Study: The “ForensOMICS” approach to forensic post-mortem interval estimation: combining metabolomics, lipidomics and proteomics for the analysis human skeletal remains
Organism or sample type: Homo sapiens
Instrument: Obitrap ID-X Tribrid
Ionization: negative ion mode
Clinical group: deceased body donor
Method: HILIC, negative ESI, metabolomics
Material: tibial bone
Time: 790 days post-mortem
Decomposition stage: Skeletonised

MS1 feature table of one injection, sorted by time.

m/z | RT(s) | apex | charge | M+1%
355.174 | 116 | 5.0e4 | - | -
771.542 | 116 | 4.5e4 | 1 | 66
623.473 | 116 | 4.4e4 | - | -
528.068 | 116 | 4.3e4 | - | -
510.233 | 116 | 4.1e4 | - | -
677.408 | 116 | 3.9e4 | - | -
450.924 | 116 | 3.6e4 | - | -
455.140 | 116 | 3.2e4 | - | -
409.144 | 116 | 3.2e4 | - | -
410.160 | 116 | 3.0e4 | - | -
361.061 | 116 | 2.6e4 | - | -
937.067 | 116 | 2.6e4 | - | -
639.429 | 116 | 2.6e4 | - | -
944.644 | 116 | 2.6e4 | - | -
651.406 | 117 | 7.7e4 | 1 | 43
373.061 | 117 | 7.5e4 | - | -
359.185 | 117 | 6.6e4 | - | -
435.080 | 117 | 6.1e4 | - | -
627.499 | 117 | 5.3e4 | 1 | 42
737.454 | 117 | 4.2e4 | - | -
687.380 | 117 | 4.2e4 | - | -
746.419 | 117 | 4.1e4 | - | -
559.344 | 117 | 4.1e4 | - | -
497.216 | 117 | 4.1e4 | - | -
481.363 | 117 | 4.0e4 | - | -
390.075 | 117 | 3.2e4 | - | -
729.496 | 117 | 3.0e4 | - | -
441.320 | 117 | 3.0e4 | - | -
583.025 | 117 | 2.8e4 | - | -
465.072 | 117 | 2.7e4 | - | -
590.335 | 117 | 2.6e4 | - | -
625.323 | 117 | 2.5e4 | - | -
726.383 | 117 | 2.4e4 | - | -
445.131 | 117 | 2.4e4 | - | -
405.087 | 117 | 5.3e4 | 1 | 41
751.574 | 117 | 5.2e4 | - | -
451.020 | 117 | 5.0e4 | - | -
611.147 | 117 | 4.4e4 | - | -
501.049 | 117 | 3.5e4 | - | -
517.221 | 117 | 3.1e4 | - | -
608.409 | 117 | 3.0e4 | - | -
412.121 | 117 | 3.0e4 | - | -
806.622 | 117 | 2.5e4 | - | -
404.290 | 117 | 2.4e4 | - | -
715.433 | 118 | 8.5e4 | 1 | 42
543.160 | 118 | 7.4e4 | - | -
499.024 | 118 | 3.8e4 | - | -
501.204 | 118 | 3.3e4 | - | -
569.190 | 118 | 3.1e4 | - | -
679.135 | 118 | 3.1e4 | - | -
730.327 | 118 | 2.9e4 | - | -
618.351 | 118 | 2.7e4 | - | -
553.329 | 118 | 1.2e5 | 1 | 44
389.074 | 118 | 1.1e5 | - | -
433.216 | 118 | 7.4e4 | - | -
639.403 | 118 | 6.4e4 | - | -
597.078 | 118 | 5.9e4 | - | -
456.342 | 118 | 5.9e4 | - | -
376.023 | 118 | 4.0e4 | - | -
556.992 | 118 | 3.9e4 | 1 | 47
524.249 | 118 | 3.9e4 | - | -
565.014 | 118 | 3.6e4 | - | -
741.587 | 118 | 3.5e4 | - | -
645.509 | 118 | 3.4e4 | - | -
596.378 | 118 | 3.3e4 | - | -
440.286 | 118 | 3.2e4 | - | -
641.013 | 118 | 3.2e4 | - | -
624.475 | 118 | 2.8e4 | - | -
814.424 | 118 | 2.4e4 | - | -
475.173 | 119 | 1.0e5 | 1 | 25
387.285 | 119 | 9.2e4 | - | -
707.181 | 119 | 5.7e4 | - | -
775.168 | 119 | 3.8e4 | - | -
611.486 | 119 | 2.7e4 | - | -
752.576 | 119 | 2.6e4 | - | -
671.472 | 119 | 1.3e5 | 1 | 44
421.028 | 119 | 1.0e5 | 1 | 43
375.023 | 119 | 9.3e4 | - | -
508.029 | 119 | 7.9e4 | - | -
357.012 | 119 | 6.8e4 | - | -
572.210 | 119 | 5.4e4 | - | -
509.027 | 119 | 4.8e4 | - | -
625.445 | 119 | 3.8e4 | - | -
647.430 | 119 | 3.4e4 | - | -
655.168 | 119 | 2.9e4 | - | -
377.020 | 119 | 2.8e4 | - | -
638.334 | 119 | 2.7e4 | - | -
591.463 | 120 | 5.8e4 | 1 | 36
577.163 | 120 | 4.7e4 | - | -
952.703 | 120 | 4.7e4 | 1 | 67
785.558 | 120 | 4.1e4 | - | -
415.090 | 120 | 3.8e4 | - | -
424.176 | 120 | 3.1e4 | - | -
587.180 | 120 | 2.8e4 | - | -
701.164 | 120 | 2.7e4 | - | -
429.323 | 120 | 2.7e4 | - | -
716.032 | 120 | 2.6e4 | - | -
613.502 | 120 | 9.1e4 | 1 | 52
439.283 | 120 | 7.9e4 | - | -
365.216 | 120 | 7.5e4 | - | -
